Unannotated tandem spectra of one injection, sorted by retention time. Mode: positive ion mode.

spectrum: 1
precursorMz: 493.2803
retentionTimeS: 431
moz: [159.1008, 171.0660, 211.0850, 312.3039, 413.2746, 413.3230, 414.3249, 415.3277, 427.3586, 460.4067]
ab: [10, 10, 14, 12, 11, 100, 31, 23, 11, 12]

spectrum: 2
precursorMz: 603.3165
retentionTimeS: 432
moz: [227.1313, 239.0881, 243.0776, 243.1273, 347.2537, 483.3643, 484.3652, 519.2965, 601.3785, 603.3163]
ab: [2, 4, 2, 2, 3, 11, 3, 2, 2, 100]

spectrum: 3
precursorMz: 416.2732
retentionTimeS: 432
moz: [177.1197, 188.1064, 210.1208, 249.0881, 283.1829, 311.0803, 311.1898, 414.2698, 414.4239, 416.2740]
ab: [25, 29, 35, 35, 33, 30, 31, 25, 26, 100]

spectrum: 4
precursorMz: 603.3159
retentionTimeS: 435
moz: [153.1243, 237.1466, 305.1516, 442.3453, 483.3640, 484.3593, 521.2950, 521.3678, 573.5258, 603.3137]
ab: [8, 7, 8, 7, 20, 7, 7, 8, 7, 100]

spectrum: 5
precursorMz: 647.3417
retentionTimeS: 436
moz: [89.0539, 283.1127, 303.2172, 309.1270, 438.3547, 527.3852, 528.3958, 568.3675, 644.4005, 647.3413]
ab: [3, 3, 3, 3, 4, 13, 5, 4, 4, 100]

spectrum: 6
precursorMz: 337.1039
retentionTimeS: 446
moz: [172.0857, 222.0694, 231.2039, 281.3057, 335.3062, 337.1034]
ab: [14, 24, 5, 14, 11, 100]

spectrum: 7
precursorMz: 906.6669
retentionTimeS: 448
moz: [111.1191, 133.0852, 151.1544, 221.1405, 299.2976, 461.2532, 652.9114, 815.9257, 891.6683, 906.6663]
ab: [17, 28, 18, 25, 26, 19, 18, 17, 20, 100]

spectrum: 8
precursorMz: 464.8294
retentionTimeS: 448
moz: [89.0615, 111.1172, 134.0902, 232.1291, 274.1975, 283.1701, 334.1886, 351.6998, 456.3165, 456.8133]
ab: [50, 60, 35, 41, 39, 38, 33, 46, 100, 59]

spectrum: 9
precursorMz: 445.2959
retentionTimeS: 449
moz: [99.1224, 144.0755, 188.0686, 188.1041, 329.1907, 330.1924, 434.3017, 443.3090, 443.3605, 445.2944]
ab: [8, 9, 8, 15, 18, 8, 11, 8, 10, 100]

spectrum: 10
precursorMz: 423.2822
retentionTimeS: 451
moz: [89.0597, 99.1164, 154.1267, 179.1241, 189.0092, 195.1292, 267.2738, 283.1768, 294.1934, 423.2832]
ab: [26, 24, 38, 25, 25, 35, 25, 23, 26, 100]

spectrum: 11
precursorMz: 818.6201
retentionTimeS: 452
moz: [133.0847, 209.1436, 233.0674, 389.9807, 451.2954, 492.6903, 496.2773, 520.2642, 764.1946, 818.6224]
ab: [15, 11, 12, 11, 12, 11, 14, 14, 15, 100]

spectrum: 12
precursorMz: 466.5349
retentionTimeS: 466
moz: [209.0140, 231.1984, 270.3199, 277.1931, 359.2177, 401.7085, 441.1197, 447.2811, 460.0910, 466.5378]
ab: [12, 19, 11, 15, 14, 17, 17, 14, 11, 100]

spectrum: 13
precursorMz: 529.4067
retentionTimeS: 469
moz: [197.1327, 217.1384, 258.0015, 319.1544, 430.0470, 449.3743, 449.3860, 477.0485, 511.3852, 529.4033]
ab: [21, 20, 19, 19, 20, 20, 21, 25, 23, 100]

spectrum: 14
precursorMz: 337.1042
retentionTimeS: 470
moz: [139.9671, 140.0684, 223.1302, 269.1158, 278.1550, 321.1746, 335.1970, 335.3501, 337.1060]
ab: [8, 20, 18, 22, 17, 9, 15, 20, 100]

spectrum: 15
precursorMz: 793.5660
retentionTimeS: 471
moz: [155.0970, 219.1117, 233.1704, 252.0448, 319.2361, 563.3696, 574.3844, 626.4189, 674.4990, 793.5594]
ab: [15, 12, 11, 12, 11, 11, 10, 12, 10, 100]

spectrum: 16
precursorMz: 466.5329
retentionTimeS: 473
moz: [175.1300, 229.0175, 260.0983, 267.1340, 286.7909, 360.1849, 444.7455, 447.3827, 451.3636, 466.5355]
ab: [11, 12, 10, 10, 10, 13, 22, 11, 13, 100]

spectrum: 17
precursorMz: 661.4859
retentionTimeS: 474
moz: [175.1356, 264.0538, 429.1354, 541.4094, 560.3309, 572.3781, 584.4282, 641.5129, 659.5184, 661.4847]
ab: [10, 10, 8, 10, 10, 10, 8, 9, 10, 100]

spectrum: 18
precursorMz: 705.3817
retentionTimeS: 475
moz: [89.0522, 199.0811, 367.1115, 473.2768, 475.3413, 581.4135, 585.4317, 586.4394, 702.6025, 705.3826]
ab: [14, 11, 12, 13, 11, 11, 24, 20, 13, 100]

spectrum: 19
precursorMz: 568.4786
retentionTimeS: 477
moz: [133.0857, 173.0094, 175.1245, 195.1025, 251.1291, 300.8604, 542.8942, 552.4537, 553.4521, 568.4795]
ab: [24, 29, 24, 37, 28, 25, 28, 32, 27, 100]

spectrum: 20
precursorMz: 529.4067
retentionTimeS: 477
moz: [194.0220, 220.1981, 242.8449, 313.2726, 364.8481, 367.3248, 428.3391, 469.7175, 489.3142, 529.4062]
ab: [9, 8, 6, 6, 7, 9, 7, 8, 8, 100]

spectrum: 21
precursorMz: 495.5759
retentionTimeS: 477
moz: [93.0692, 184.0670, 184.8947, 308.2279, 375.2179, 379.8263, 390.8028, 453.3239, 478.2892, 479.3873]
ab: [90, 71, 94, 71, 68, 81, 65, 94, 100, 61]

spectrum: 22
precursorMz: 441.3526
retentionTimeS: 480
moz: [115.1116, 162.9040, 183.1148, 213.1604, 331.3334, 405.3653, 407.7263, 438.5056, 439.4995, 441.3579]
ab: [8, 6, 11, 8, 10, 9, 10, 7, 19, 100]

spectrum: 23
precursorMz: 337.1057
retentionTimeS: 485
moz: [181.0830, 203.1535, 221.1745, 337.1030]
ab: [15, 15, 15, 100]

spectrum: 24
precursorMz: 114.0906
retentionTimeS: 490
moz: [113.1120, 114.0922]
ab: [24, 100]

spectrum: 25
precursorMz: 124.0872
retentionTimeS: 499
moz: [114.3331, 124.0867]
ab: [14, 100]

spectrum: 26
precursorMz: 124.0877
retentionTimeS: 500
moz: [123.0668, 123.0955, 123.9677, 124.0098, 124.0397, 124.0867, 124.1518]
ab: [10, 12, 8, 9, 21, 100, 7]

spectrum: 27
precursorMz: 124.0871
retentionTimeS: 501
moz: [123.0906, 124.0208, 124.0607, 124.0873]
ab: [8, 9, 8, 100]

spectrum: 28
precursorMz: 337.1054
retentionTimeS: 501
moz: [97.1064, 101.0530, 136.1209, 202.1643, 226.0167, 254.1492, 274.9797, 321.3219, 335.1907, 337.1042]
ab: [9, 8, 7, 9, 9, 7, 7, 14, 7, 100]

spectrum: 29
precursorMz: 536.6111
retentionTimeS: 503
moz: [95.0898, 173.1747, 175.1326, 227.2308, 231.2107, 298.3445, 346.0177, 362.9150, 425.3075, 536.6114]
ab: [22, 24, 21, 21, 23, 16, 19, 18, 22, 100]

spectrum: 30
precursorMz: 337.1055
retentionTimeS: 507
moz: [98.0723, 123.0401, 123.1130, 143.0350, 154.9238, 193.0884, 218.8675, 303.3076, 335.2104, 337.1046]
ab: [18, 18, 19, 15, 18, 18, 16, 22, 19, 100]

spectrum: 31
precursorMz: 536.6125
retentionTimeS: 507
moz: [117.0942, 192.1625, 233.1708, 234.1876, 284.1728, 285.8167, 368.9796, 457.3441, 475.2934, 536.6136]
ab: [22, 16, 15, 16, 16, 18, 17, 17, 19, 100]

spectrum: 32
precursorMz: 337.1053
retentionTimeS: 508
moz: [109.0777, 177.1730, 184.9815, 303.3008, 307.2535, 319.2687, 321.3164, 322.3255, 335.1794, 337.1045]
ab: [24, 24, 19, 19, 17, 25, 28, 30, 12, 100]

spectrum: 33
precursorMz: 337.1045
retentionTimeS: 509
moz: [100.0745, 103.0730, 125.1301, 177.1654, 209.1930, 224.0394, 333.3742, 335.1911, 337.1040]
ab: [15, 15, 22, 9, 14, 11, 5, 20, 100]

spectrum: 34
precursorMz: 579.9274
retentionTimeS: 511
moz: [101.0810, 115.1109, 162.9727, 272.2030, 273.2009, 330.7430, 338.1030, 405.3174, 540.9066, 571.9214]
ab: [52, 100, 42, 46, 45, 39, 39, 41, 39, 41]

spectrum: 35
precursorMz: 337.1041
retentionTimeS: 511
moz: [87.0395, 199.9302, 225.0442, 261.0910, 298.2372, 303.1581, 318.0098, 335.1716, 335.2080, 337.1055]
ab: [23, 18, 12, 18, 22, 10, 16, 16, 16, 100]

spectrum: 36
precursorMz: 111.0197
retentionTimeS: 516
moz: [78.8745, 97.9422, 100.0126]
ab: [23, 73, 100]

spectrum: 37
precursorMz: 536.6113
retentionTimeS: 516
moz: [107.0840, 280.2693, 297.3340, 299.2325, 312.3290, 337.2646, 429.2964, 534.4708, 534.5886, 536.6135]
ab: [17, 13, 15, 15, 15, 13, 15, 12, 13, 100]

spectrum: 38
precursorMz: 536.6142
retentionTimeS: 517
moz: [95.0800, 115.1094, 117.0878, 284.3273, 287.1854, 298.3065, 319.2190, 321.7967, 504.0136, 536.6093]
ab: [17, 19, 24, 13, 14, 18, 15, 14, 14, 100]

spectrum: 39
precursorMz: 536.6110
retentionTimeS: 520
moz: [197.0498, 248.1567, 266.0227, 282.2854, 298.3144, 337.1085, 353.3438, 367.2348, 428.2009, 536.6143]
ab: [12, 12, 14, 15, 12, 20, 12, 12, 12, 100]

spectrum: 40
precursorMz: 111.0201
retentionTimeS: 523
moz: [98.0091, 98.9636, 100.0204, 100.9467]
ab: [81, 59, 88, 100]

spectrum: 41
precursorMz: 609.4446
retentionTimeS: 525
moz: [113.0696, 115.1138, 173.1478, 178.0623, 185.0901, 289.2074, 291.1342, 311.1865, 337.3307, 371.1062]
ab: [92, 68, 100, 68, 97, 76, 76, 89, 81, 84]

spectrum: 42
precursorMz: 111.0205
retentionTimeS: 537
moz: [110.0176, 110.0573, 110.0733, 111.0886]
ab: [52, 52, 100, 54]

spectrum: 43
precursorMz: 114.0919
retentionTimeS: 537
moz: [114.0328, 114.0913]
ab: [27, 100]

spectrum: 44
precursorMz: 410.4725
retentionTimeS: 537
moz: [80.9715, 129.0585, 173.1561, 190.9028, 257.2663, 304.1264, 367.2713, 375.2101, 383.0349, 410.4717]
ab: [18, 22, 32, 16, 16, 16, 21, 22, 17, 100]

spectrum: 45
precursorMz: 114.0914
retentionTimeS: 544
moz: [95.0586, 114.0917]
ab: [7, 100]

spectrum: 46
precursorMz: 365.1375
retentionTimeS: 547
moz: [150.0134, 182.9396, 183.0986, 197.0800, 198.0401, 243.1029, 262.2126, 363.3097, 365.1343]
ab: [14, 4, 24, 20, 16, 19, 11, 15, 100]

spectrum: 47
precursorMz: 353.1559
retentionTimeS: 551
moz: [85.1032, 101.1007, 103.0757, 173.1559, 190.0642, 231.1888, 267.1917, 351.1737, 351.2012, 353.1575]
ab: [15, 18, 23, 14, 22, 17, 10, 21, 20, 100]

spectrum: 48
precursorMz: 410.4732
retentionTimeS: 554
moz: [192.9057, 253.1497, 257.0429, 284.7805, 328.2624, 365.2857, 385.8816, 410.4694]
ab: [17, 11, 17, 21, 8, 24, 12, 100]

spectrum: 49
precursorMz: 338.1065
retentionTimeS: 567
moz: [148.1119, 179.1772, 203.0655, 300.8052, 321.3251, 333.2643, 336.1535, 336.1900, 338.1076]
ab: [34, 34, 51, 30, 57, 23, 34, 51, 100]

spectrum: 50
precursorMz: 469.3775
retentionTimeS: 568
moz: [239.1507, 255.0928, 261.1268, 288.1750, 305.1800, 332.2436, 409.2152, 467.5498, 467.8165, 469.3775]
ab: [21, 15, 20, 15, 12, 15, 28, 18, 12, 100]

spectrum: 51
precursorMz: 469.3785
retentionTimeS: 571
moz: [104.9699, 133.1011, 138.9022, 190.8729, 209.1496, 232.8336, 236.9785, 287.1672, 451.3720, 469.3747]
ab: [15, 22, 15, 20, 13, 14, 20, 17, 17, 100]

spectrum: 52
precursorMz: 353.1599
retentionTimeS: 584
moz: [90.9777, 188.9084, 190.9008, 207.1044, 283.1472, 309.2193, 314.9644, 335.3007, 351.2152, 353.1576]
ab: [16, 18, 17, 22, 22, 16, 20, 16, 42, 100]

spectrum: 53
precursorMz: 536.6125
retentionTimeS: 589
moz: [161.1350, 198.7979, 204.8806, 285.3363, 323.0132, 338.0997, 367.2123, 516.8916, 534.3964, 536.6113]
ab: [15, 16, 15, 13, 13, 16, 18, 14, 13, 100]

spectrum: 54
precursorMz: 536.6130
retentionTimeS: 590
moz: [132.9957, 198.8596, 201.1042, 282.2899, 283.3090, 283.8379, 284.3317, 294.2418, 534.3549, 536.6157]
ab: [19, 15, 15, 15, 15, 15, 16, 13, 13, 100]

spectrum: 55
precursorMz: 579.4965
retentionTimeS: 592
moz: [99.0829, 101.0972, 268.1574, 285.2791, 291.2025, 354.4261, 365.3021, 371.1681, 523.2679, 579.4963]
ab: [18, 17, 15, 15, 15, 16, 17, 16, 16, 100]

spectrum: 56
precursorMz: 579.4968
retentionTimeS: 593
moz: [115.1054, 117.0924, 164.9313, 166.9168, 173.1567, 264.8511, 341.1678, 369.2636, 386.8184, 579.4972]
ab: [20, 18, 26, 14, 14, 13, 13, 13, 13, 100]

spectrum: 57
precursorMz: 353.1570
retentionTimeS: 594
moz: [123.0581, 158.9631, 209.1153, 216.9220, 234.1851, 307.2542, 330.1568, 334.2038, 351.2138, 353.1588]
ab: [21, 12, 12, 9, 14, 14, 15, 19, 17, 100]

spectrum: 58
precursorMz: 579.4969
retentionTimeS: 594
moz: [164.9185, 214.1591, 227.9523, 243.9269, 250.9311, 282.2832, 282.3167, 337.0986, 362.7791, 579.4974]
ab: [16, 16, 12, 12, 12, 13, 13, 16, 12, 100]

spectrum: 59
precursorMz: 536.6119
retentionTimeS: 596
moz: [184.8953, 216.9249, 280.8096, 281.3104, 284.3312, 298.3518, 337.0970, 423.7613, 497.2773, 536.6132]
ab: [16, 19, 18, 14, 15, 14, 14, 13, 15, 100]

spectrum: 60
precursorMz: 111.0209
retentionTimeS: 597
moz: [93.9669, 96.0478, 100.0108]
ab: [86, 89, 100]

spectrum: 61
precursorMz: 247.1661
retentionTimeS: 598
moz: [124.0897, 126.0652, 135.9655, 148.0746, 173.9962, 205.9223, 206.0967, 206.1350, 219.1244, 247.1699]
ab: [56, 26, 22, 23, 17, 18, 31, 25, 26, 100]

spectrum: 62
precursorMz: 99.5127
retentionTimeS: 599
moz: [74.9367, 76.9253, 88.0236, 97.0089, 97.0310, 98.0098]
ab: [25, 24, 23, 100, 66, 35]

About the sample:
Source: Homo sapiens
Mass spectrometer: maXis
Run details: time: Week 9; clinical group: healthy; method: reverse phase C18, positive ESI, Maxis Impact II; material: skin swab, armpit
Dataset: Lululemon clothes study
Repository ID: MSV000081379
